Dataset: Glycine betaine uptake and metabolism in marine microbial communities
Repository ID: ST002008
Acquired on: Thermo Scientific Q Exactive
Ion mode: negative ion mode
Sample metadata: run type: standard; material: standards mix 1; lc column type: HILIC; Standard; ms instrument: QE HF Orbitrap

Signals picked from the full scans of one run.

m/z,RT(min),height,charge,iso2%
150.0664,1.20,1.3e6,-,-
186.0779,1.20,1.3e6,-,-
134.0350,1.20,1.3e6,-,-
118.0400,1.20,1.3e6,-,-
122.0349,1.20,1.2e6,-,-
177.0775,1.20,1.1e6,-,-
110.0348,1.20,1.0e6,-,-
162.0665,1.20,1.0e6,-,-
124.0506,1.20,1.0e6,-,-
138.0663,1.20,9.8e5,-,-
172.0622,1.20,9.8e5,-,-
107.0240,1.20,9.6e5,-,-
108.0192,1.20,9.3e5,-,-
94.9794,1.21,2.3e6,-,-
60.9668,1.26,1.0e6,-,-
60.9958,1.29,6.4e6,-,-
283.2644,1.34,1.6e6,-,-
61.0004,1.38,1.2e6,-,-
61.9871,1.43,2.4e6,-,-
91.0290,1.45,1.2e6,-,-
92.0242,1.45,9.3e5,-,-
60.9668,1.53,1.5e6,-,-
94.9794,1.57,2.3e6,-,-
106.0399,1.59,1.9e7,1,1
107.0352,1.59,3.5e6,1,-
132.0557,1.59,2.6e6,-,-
130.0400,1.59,1.4e6,-,-
120.0556,1.59,1.3e6,-,-
145.0510,1.59,1.3e6,-,-
171.0668,1.59,1.2e6,-,-
121.0508,1.59,1.2e6,-,-
131.0353,1.59,1.1e6,-,-
157.0511,1.59,1.0e6,-,-
105.0447,1.59,9.8e5,-,-
133.0510,1.59,9.5e5,-,-
82.0399,1.64,1.4e6,-,-
60.9831,1.68,1.3e6,-,-
61.9871,1.71,2.5e6,-,-
94.9794,1.73,2.3e6,-,-
413.0771,1.76,9.8e5,1,17
149.0269,1.78,7.8e6,1,5
61.0165,1.81,1.1e6,-,-
60.9667,1.87,1.3e6,-,-
60.9831,1.92,1.4e6,-,-
107.0352,1.95,2.5e6,-,-
106.0399,1.97,1.4e7,-,-
157.1226,1.97,1.4e6,1,-
132.0557,1.97,1.4e6,-,-
145.0511,1.97,1.1e6,-,-
92.0242,1.97,9.7e5,-,-
61.9871,1.98,2.2e6,-,-
281.0525,2.03,2.9e7,1,9
149.0269,2.03,6.7e6,1,5
112.9845,2.04,2.0e7,1,-
61.0004,2.04,1.2e6,-,-
68.9945,2.06,2.5e6,-,-
60.9833,2.07,1.2e6,-,-
94.9794,2.12,2.4e6,-,-
143.1068,2.12,1.3e6,-,-
116.9274,2.17,2.9e6,-,-
258.1501,2.17,1.6e6,1,-
137.0234,2.18,5.6e7,1,1
93.0334,2.18,1.9e7,1,-
60.9830,2.22,1.3e6,-,-
132.0558,2.26,1.4e6,-,-
60.9879,2.29,6.0e6,-,-
127.0576,2.31,2.2e6,-,-
171.0478,2.32,1.2e7,1,5
205.0358,2.32,7.6e6,1,8
94.9794,2.32,2.4e6,-,-
115.0753,2.37,3.0e6,1,-
147.0112,2.39,1.1e7,1,4
99.0076,2.39,8.6e6,1,-
60.9667,2.39,1.1e6,-,-
60.9832,2.42,1.2e6,-,-
60.9830,2.45,9.3e5,-,-
61.9871,2.47,2.5e6,-,-
83.0239,2.48,2.9e6,-,-
145.0510,2.48,9.7e5,-,-
92.0242,2.48,9.7e5,-,-
106.0399,2.50,1.4e7,1,-
107.0352,2.50,2.2e6,-,-
109.0396,2.50,2.2e6,1,-
91.0290,2.50,1.6e6,-,-
132.0557,2.50,1.4e6,-,-
61.0015,2.54,1.1e6,-,-
82.0399,2.57,1.6e6,-,-
61.9870,2.59,2.3e6,-,-
94.9794,2.61,2.5e6,-,-
65.0133,2.62,2.2e6,-,-
60.9830,2.64,1.3e6,-,-
237.1244,2.64,1.0e6,-,-
149.0269,2.65,9.5e7,1,4
91.0209,2.65,2.7e6,-,-
101.0596,2.65,1.9e6,-,-
121.0284,2.67,1.4e7,1,-
61.9871,2.67,2.3e6,-,-
297.0474,2.67,1.1e6,-,-
144.0657,2.68,3.7e7,1,-
119.0161,2.68,1.6e7,1,6
61.0004,2.68,1.4e6,-,-
74.0235,2.68,1.3e6,-,-
156.0293,2.68,9.7e5,-,-
61.0165,2.70,1.5e6,-,-
60.9958,2.71,5.8e6,-,-
60.9667,2.71,2.0e6,-,-
106.0399,2.75,6.5e6,-,-
107.0352,2.75,1.6e6,-,-
109.0396,2.75,1.2e6,-,-
116.9274,2.78,2.6e6,-,-
60.9831,2.78,1.2e6,-,-
61.9871,2.81,2.5e6,-,-
337.9063,2.81,1.5e6,-,-
166.0536,2.82,1.1e6,-,-
114.9351,2.82,1.0e6,-,-
83.0239,2.85,1.8e6,-,-
94.9794,2.87,2.4e6,-,-
60.9667,2.87,1.4e6,-,-
61.0166,2.87,1.0e6,-,-
106.0399,2.90,6.5e6,-,-
107.0352,2.90,1.8e6,-,-
132.0557,2.90,9.9e5,-,-
60.9832,2.98,1.3e6,-,-
106.0399,3.07,5.5e6,1,-
107.0352,3.07,1.5e6,-,-
61.0005,3.07,1.3e6,-,-
60.9668,3.09,1.3e6,-,-
60.9958,3.10,5.5e6,-,-
94.9794,3.10,2.6e6,-,-
116.9274,3.12,2.6e6,-,-
61.0010,3.15,1.2e6,-,-
60.9832,3.18,1.3e6,-,-
106.0399,3.27,2.6e7,-,-
60.9879,3.27,6.3e6,-,-
107.0352,3.27,4.1e6,-,-
83.0239,3.27,3.5e6,-,-
82.0399,3.27,2.8e6,-,-
132.0557,3.27,2.5e6,-,-
91.0290,3.27,2.5e6,-,-
145.0511,3.27,2.3e6,-,-
65.0133,3.27,2.0e6,-,-
92.0242,3.27,1.9e6,-,-
68.0130,3.27,1.3e6,-,-
120.0557,3.27,1.2e6,-,-
121.0509,3.27,1.2e6,-,-
136.0506,3.27,1.1e6,-,-
163.0617,3.27,1.1e6,-,-
148.0508,3.27,1.0e6,-,-
105.0447,3.27,1.0e6,-,-
133.0510,3.27,1.0e6,-,-
157.0511,3.27,9.8e5,-,-
241.0830,3.31,2.2e6,-,-
130.0400,3.31,1.0e6,-,-
116.9274,3.32,2.7e6,-,-
60.9668,3.32,1.3e6,-,-
60.9831,3.35,1.1e6,-,-
61.0013,3.35,1.0e6,-,-
125.0346,3.37,7.2e6,1,-
60.9918,3.43,6.5e8,-,-
62.9961,3.43,7.5e6,-,-
116.9274,3.52,2.4e6,-,-
61.9871,3.52,2.3e6,-,-
60.9831,3.59,1.3e6,-,-
94.9794,3.65,2.7e6,-,-
60.9667,3.70,1.4e6,-,-
61.0165,3.70,1.2e6,-,-
61.0003,3.73,1.3e6,-,-
126.9040,3.77,5.7e6,-,-
60.9829,3.77,1.2e6,-,-
61.9871,3.81,2.8e6,-,-
106.0399,3.82,4.8e6,-,-
107.0352,3.82,1.1e6,-,-
61.0010,3.85,1.2e6,-,-
60.9667,3.87,1.6e6,-,-
106.0399,3.88,7.0e6,-,-
82.0398,3.88,1.0e6,-,-
91.0290,3.88,9.7e5,-,-
60.9829,3.90,1.2e6,-,-
61.9871,3.92,5.2e6,-,-
60.9832,3.99,1.2e6,-,-
60.9879,4.06,6.0e6,-,-
106.0399,4.10,7.3e6,-,-
109.0396,4.10,1.2e6,-,-
60.9831,4.14,1.3e6,-,-
130.0499,4.20,5.2e6,1,23
106.0400,4.21,1.7e7,1,-
109.0396,4.21,2.5e6,-,-
107.0352,4.21,2.4e6,-,-
83.0239,4.21,2.3e6,-,-
91.0290,4.21,1.4e6,-,-
82.0399,4.21,1.3e6,-,-
65.0133,4.21,1.1e6,-,-
92.0242,4.21,1.1e6,-,-
163.0617,4.21,9.4e5,-,-
145.0510,4.23,1.2e6,-,-
61.0005,4.26,1.2e6,-,-
61.9870,4.37,2.2e6,-,-
60.9832,4.37,1.1e6,-,-
60.9828,4.42,1.3e6,-,-
61.9870,4.43,2.4e6,-,-
